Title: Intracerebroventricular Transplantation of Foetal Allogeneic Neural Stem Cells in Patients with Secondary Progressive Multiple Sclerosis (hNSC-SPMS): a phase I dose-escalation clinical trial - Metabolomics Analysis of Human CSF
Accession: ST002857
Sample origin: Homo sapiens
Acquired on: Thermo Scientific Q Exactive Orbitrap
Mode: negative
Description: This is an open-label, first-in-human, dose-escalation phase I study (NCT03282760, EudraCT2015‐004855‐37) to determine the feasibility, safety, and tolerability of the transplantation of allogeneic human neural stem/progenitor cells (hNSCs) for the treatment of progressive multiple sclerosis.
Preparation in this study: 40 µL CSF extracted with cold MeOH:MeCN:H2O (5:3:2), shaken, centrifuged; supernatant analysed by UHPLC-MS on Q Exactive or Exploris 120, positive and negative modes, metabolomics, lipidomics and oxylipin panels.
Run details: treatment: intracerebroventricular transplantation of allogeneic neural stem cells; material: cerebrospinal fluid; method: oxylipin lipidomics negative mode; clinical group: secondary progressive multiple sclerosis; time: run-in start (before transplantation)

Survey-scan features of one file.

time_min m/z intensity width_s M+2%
0.70 248.9782 1.6e5 4 -
0.70 133.8858 1.5e5 3 -
0.71 592.5658 2.8e5 6 -
0.71 197.0216 2.7e5 7 -
0.71 111.0074 2.6e5 9 -
0.71 185.9931 2.6e5 6 -
0.71 616.6425 2.2e5 5 -
0.71 508.7573 2.0e5 6 -
0.71 593.5651 1.9e5 5 -
0.71 494.7346 1.9e5 4 -
0.71 196.0720 1.8e5 7 -
0.71 187.0371 1.7e5 6 -
0.71 384.8085 1.5e5 2 -
0.71 219.0448 1.5e5 7 -
0.71 145.0132 1.5e5 3 -
0.71 224.9793 1.5e5 6 -
0.71 285.0729 1.5e5 4 -
0.71 222.9987 1.5e5 5 -
0.71 303.0834 1.4e5 3 -
0.71 157.0509 1.3e5 3 -
0.71 446.8049 1.2e5 3 -
0.71 124.0503 1.7e5 5 -
0.71 215.3613 1.6e5 4 -
0.71 646.6389 1.4e5 3 -
0.71 283.1034 1.2e5 1 -
0.72 243.0620 2.6e5 7 -
0.72 592.6745 1.6e5 2 -
0.72 180.0587 1.4e5 3 -
0.72 274.9884 1.3e5 6 -
0.72 151.0600 1.2e5 2 -
0.72 209.0662 2.6e5 6 -
0.72 298.8873 2.2e5 3 -
0.72 354.8489 1.9e5 2 -
0.72 412.8075 1.9e5 3 -
0.72 149.0443 1.7e5 3 -
0.72 482.7923 1.4e5 2 -
0.72 176.8998 1.3e5 7 -
0.72 132.0555 1.3e5 3 -
0.72 410.7318 8.9e4 6 -
0.73 151.0250 1.6e5 7 -
0.73 238.9314 1.6e5 2 -
0.73 148.0505 1.6e5 4 -
0.73 352.7735 1.4e5 6 -
0.73 134.0348 1.3e5 3 -
0.73 136.0504 1.2e5 5 -
0.73 730.6399 7.8e4 4 -
0.74 207.0504 1.2e5 5 -
0.74 100.9322 1.1e5 3 -
0.74 125.0344 7.9e4 4 -
0.74 130.9429 1.1e5 3 -
0.74 754.4354 7.9e4 3 -
0.74 743.4525 7.1e4 3 -
0.75 154.0611 2.7e5 13 -
0.75 244.8092 1.0e5 5 -
0.75 199.0186 9.3e4 4 -
0.75 425.0711 6.4e4 5 -
0.75 789.4680 1.8e5 4 -
0.75 146.0641 1.6e5 9 -
0.75 201.0341 1.5e5 4 -
0.75 115.9194 1.1e5 4 -
0.75 248.8034 9.5e4 5 -
0.75 243.0090 7.2e4 3 -
0.76 341.8946 2.9e5 2 -
0.76 241.0118 2.1e5 6 -
0.76 170.8323 2.1e5 4 -
0.76 166.8344 1.4e5 3 -
0.76 168.8353 1.3e5 3 -
0.76 267.9444 1.1e5 2 -
0.76 172.8292 1.0e5 3 -
0.76 787.4706 9.9e4 4 -
0.76 227.9993 9.0e4 3 -
0.76 564.7807 9.0e4 4 -
0.76 307.9149 7.0e4 1 -
0.76 339.8976 2.8e5 2 -
0.76 257.8190 2.4e5 1 -
0.76 255.8221 2.1e5 1 -
0.76 255.8398 1.9e5 1 -
0.76 272.9914 1.8e5 8 -
0.76 253.8428 1.7e5 1 -
0.76 219.8450 1.4e5 1 -
0.76 215.8860 1.3e5 1 -
0.76 566.7784 9.8e4 3 -
0.76 343.8917 8.7e4 1 -
0.76 281.0361 8.6e4 3 -
0.76 622.7396 7.8e4 3 -
0.76 259.8161 7.4e4 2 -
0.76 720.1506 6.0e4 4 -
0.76 250.9472 5.9e4 4 -
0.76 178.8578 5.2e4 5 -
0.76 640.5152 4.9e4 3 -
0.76 174.8601 4.2e4 5 -
0.77 196.0961 2.4e5 2 -
0.77 279.0390 2.1e5 8 -
0.77 197.5194 1.9e5 2 -
0.77 195.5266 1.5e5 2 -
0.77 200.0997 1.4e5 2 -
0.77 180.0658 8.4e4 5 -
0.77 554.5737 8.0e4 4 -
0.77 672.4884 6.1e4 3 -
0.77 183.0151 6.0e4 3 -
